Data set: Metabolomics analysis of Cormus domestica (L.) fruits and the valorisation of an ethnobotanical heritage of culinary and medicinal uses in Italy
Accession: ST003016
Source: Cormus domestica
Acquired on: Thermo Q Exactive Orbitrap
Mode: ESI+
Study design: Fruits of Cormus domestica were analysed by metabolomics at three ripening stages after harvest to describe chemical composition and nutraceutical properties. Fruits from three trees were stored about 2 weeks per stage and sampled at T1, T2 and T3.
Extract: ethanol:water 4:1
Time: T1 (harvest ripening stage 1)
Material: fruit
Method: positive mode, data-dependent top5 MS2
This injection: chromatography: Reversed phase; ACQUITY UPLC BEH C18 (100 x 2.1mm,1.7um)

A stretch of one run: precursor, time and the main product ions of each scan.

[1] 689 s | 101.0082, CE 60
strong (>30%): 59.0493
medium (5-30%): 69.0699

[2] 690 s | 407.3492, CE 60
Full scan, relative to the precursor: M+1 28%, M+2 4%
strong (>30%): 407.3500
medium (5-30%): 91.4633 95.0860
weak (<5%): 234.6078 85.1606

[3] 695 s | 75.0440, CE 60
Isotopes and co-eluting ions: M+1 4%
strong (>30%): 75.0442 75.0998
weak (<5%): 74.9878

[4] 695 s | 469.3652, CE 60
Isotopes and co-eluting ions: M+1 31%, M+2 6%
strong (>30%): 469.3661
weak (<5%): 91.4595 52.1519 52.1492 204.8515

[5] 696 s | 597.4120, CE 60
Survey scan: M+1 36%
strong (>30%): 597.4134
weak (<5%): 90.9768 203.0536 159.1072 279.2643 262.1710 175.1920 64.9236

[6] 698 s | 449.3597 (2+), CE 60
strong (>30%): 449.3594
medium (5-30%): 90.9767 207.0287 158.9644
weak (<5%): 309.2041 337.2366 136.0153 179.0341 494.7630 180.9353

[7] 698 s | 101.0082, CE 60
strong (>30%): 59.0493
medium (5-30%): 69.0700

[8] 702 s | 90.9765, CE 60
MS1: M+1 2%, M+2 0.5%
strong (>30%): 62.9817 90.9769

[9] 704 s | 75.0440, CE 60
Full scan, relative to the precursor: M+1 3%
strong (>30%): 75.0442 75.0998
weak (<5%): 74.9879

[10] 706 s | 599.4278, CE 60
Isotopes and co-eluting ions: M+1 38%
strong (>30%): 599.4291
weak (<5%): 203.0530 149.8559

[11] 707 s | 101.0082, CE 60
strong (>30%): 59.0493 69.0699

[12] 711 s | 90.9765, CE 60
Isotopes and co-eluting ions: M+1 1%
strong (>30%): 62.9818 90.9770
medium (5-30%): 50.9757

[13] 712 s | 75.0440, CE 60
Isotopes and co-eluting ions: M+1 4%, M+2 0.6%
strong (>30%): 75.0442 75.0998
weak (<5%): 74.9878

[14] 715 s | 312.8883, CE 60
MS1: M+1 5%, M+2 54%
strong (>30%): 90.9767
medium (5-30%): 91.0540

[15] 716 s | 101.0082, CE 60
strong (>30%): 59.0493 69.0699

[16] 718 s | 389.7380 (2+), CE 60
strong (>30%): 172.9525 473.1985 154.9418 136.9313
medium (5-30%): 190.9631 455.1878 228.9786 210.9677 56.9650 197.9844

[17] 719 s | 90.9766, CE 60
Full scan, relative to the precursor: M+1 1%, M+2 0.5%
strong (>30%): 62.9819 69.0329 85.0093
medium (5-30%): 64.9371

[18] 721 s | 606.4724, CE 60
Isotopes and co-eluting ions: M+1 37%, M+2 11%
strong (>30%): 60.0810

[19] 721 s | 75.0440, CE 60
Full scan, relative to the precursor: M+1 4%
strong (>30%): 75.0442 75.0998
weak (<5%): 74.9881

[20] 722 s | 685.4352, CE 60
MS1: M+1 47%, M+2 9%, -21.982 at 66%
strong (>30%): 685.4368
weak (<5%): 685.6822 685.1917 685.6324

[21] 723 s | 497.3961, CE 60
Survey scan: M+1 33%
strong (>30%): 497.3985
weak (<5%): 407.2413 62.9063 154.9894 59.9104

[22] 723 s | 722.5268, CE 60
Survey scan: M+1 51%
strong (>30%): 60.0810

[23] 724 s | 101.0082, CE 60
strong (>30%): 59.0494
medium (5-30%): 69.0700

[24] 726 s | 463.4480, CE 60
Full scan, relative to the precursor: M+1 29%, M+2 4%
strong (>30%): 463.4494
medium (5-30%): 374.8351 60.0810 341.6629 294.0526 96.0387 95.0852 63.9368
weak (<5%): 56.0241

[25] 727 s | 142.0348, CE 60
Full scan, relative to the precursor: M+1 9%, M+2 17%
strong (>30%): 105.0034 86.9928 100.0244 128.0194
medium (5-30%): 118.0350 68.9822 123.0140 119.0190 82.0138 56.9425

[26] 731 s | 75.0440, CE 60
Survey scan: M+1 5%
strong (>30%): 75.0442 75.0998
weak (<5%): 74.9879

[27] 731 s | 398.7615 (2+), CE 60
strong (>30%): 86.0965 337.2055 56.9650 319.1950 478.3300 71.0731 125.0000
medium (5-30%): 98.9842 163.0157 128.9860

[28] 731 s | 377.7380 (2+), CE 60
strong (>30%): 172.9525 154.9418 449.1981 136.9312 190.9632
medium (5-30%): 337.2054 319.1949 228.9787 210.9680 56.9650

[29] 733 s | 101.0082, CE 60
strong (>30%): 59.0493 69.0699

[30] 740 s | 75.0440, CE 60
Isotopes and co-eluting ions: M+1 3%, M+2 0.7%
strong (>30%): 75.0442 75.0998
weak (<5%): 74.9880

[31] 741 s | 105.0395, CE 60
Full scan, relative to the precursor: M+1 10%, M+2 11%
strong (>30%): 73.0649 55.0545 95.0492
medium (5-30%): 77.0081

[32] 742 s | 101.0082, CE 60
strong (>30%): 59.0493
medium (5-30%): 69.0699

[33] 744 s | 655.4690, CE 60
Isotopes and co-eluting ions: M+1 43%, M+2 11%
strong (>30%): 90.9768 651.8769
medium (5-30%): 391.1395 104.1001 86.8631 120.0268 96.0736 52.0116

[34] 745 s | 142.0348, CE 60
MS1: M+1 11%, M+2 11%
strong (>30%): 105.0034 100.0244 86.9928 128.0193
medium (5-30%): 118.0350 68.9822 123.0139 119.0191 82.0138 113.9638

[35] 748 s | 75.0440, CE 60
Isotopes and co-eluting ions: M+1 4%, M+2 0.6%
strong (>30%): 75.0442 75.0998
weak (<5%): 74.9879

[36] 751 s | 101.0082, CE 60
strong (>30%): 59.0493 69.0700

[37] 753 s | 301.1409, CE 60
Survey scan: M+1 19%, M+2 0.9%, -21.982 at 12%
strong (>30%): 301.1413
medium (5-30%): 240.2330 84.9597 90.9769
weak (<5%): 81.0695 121.8598 56.9649 197.7985 120.1139

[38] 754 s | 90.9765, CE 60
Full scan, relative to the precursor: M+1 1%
strong (>30%): 62.9817
medium (5-30%): 90.9769 54.0334 74.8976

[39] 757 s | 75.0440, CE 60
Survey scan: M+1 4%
strong (>30%): 75.0442 75.0998
weak (<5%): 74.9878

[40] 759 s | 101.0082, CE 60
strong (>30%): 59.0493 69.0699

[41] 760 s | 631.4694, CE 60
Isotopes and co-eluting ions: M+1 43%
strong (>30%): 90.9767 303.0773 224.1599 354.8477 189.0595 56.9648

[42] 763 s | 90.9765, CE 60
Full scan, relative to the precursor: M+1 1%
strong (>30%): 62.9816
medium (5-30%): 56.9405

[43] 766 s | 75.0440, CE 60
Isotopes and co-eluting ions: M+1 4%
strong (>30%): 75.0442 75.0998
weak (<5%): 74.9879

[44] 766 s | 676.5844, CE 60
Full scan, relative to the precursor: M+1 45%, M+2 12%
strong (>30%): 676.5857
weak (<5%): 90.9768 169.1447 338.2671 288.9213 338.1037 158.9647

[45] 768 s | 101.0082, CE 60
strong (>30%): 59.0493 69.0699
weak (<5%): 86.9927

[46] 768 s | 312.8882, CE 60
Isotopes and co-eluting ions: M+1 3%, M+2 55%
strong (>30%): 90.9768
medium (5-30%): 91.0541

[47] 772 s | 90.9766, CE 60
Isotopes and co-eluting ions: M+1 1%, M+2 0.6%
strong (>30%): 62.9818 90.9764
medium (5-30%): 63.8587 51.5137 56.6341

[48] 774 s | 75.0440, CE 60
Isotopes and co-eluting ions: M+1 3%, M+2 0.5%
strong (>30%): 75.0442
weak (<5%): 58.0653

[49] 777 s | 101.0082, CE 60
strong (>30%): 59.0493 69.0700

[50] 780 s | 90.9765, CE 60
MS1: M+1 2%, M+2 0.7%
strong (>30%): 62.9819 90.9771 65.0390 79.9527

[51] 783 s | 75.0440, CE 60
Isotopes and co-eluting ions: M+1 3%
strong (>30%): 75.0442 75.0998
weak (<5%): 74.9882

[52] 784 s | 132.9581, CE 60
strong (>30%): 86.9928 105.0034 68.9822 119.0191
medium (5-30%): 123.0139 56.9424 91.0240 101.0085
weak (<5%): 72.9373 59.9303

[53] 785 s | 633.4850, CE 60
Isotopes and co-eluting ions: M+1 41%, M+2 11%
strong (>30%): 56.9650 420.6502 395.8163 318.2853 571.4524 395.2140 140.8146 90.0345

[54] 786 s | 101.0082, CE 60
strong (>30%): 59.0493 69.0699

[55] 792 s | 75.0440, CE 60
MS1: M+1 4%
strong (>30%): 75.0442
medium (5-30%): 75.0998

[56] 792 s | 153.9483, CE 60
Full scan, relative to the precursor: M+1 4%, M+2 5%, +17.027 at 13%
strong (>30%): 109.9588 111.0235 125.0390 126.0423
medium (5-30%): 88.9529 57.9350 112.0268 89.9562 97.0077 67.9244

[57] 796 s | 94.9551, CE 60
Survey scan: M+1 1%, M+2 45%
strong (>30%): 62.9291
weak (<5%): 67.0542

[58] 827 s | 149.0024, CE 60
strong (>30%): 84.9598 97.0077 62.9291
medium (5-30%): 121.9663 56.9650 111.0234 102.9702 125.0027 78.9971 88.9525

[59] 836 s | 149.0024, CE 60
strong (>30%): 84.9598 97.0077 62.9292
medium (5-30%): 121.9663 111.0234 56.9650 102.9702 125.0026 78.9971 65.0387

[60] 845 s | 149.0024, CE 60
strong (>30%): 84.9598 97.0077 62.9291
medium (5-30%): 121.9662 111.0233 56.9650 102.9702 78.9971 125.0026 65.0386
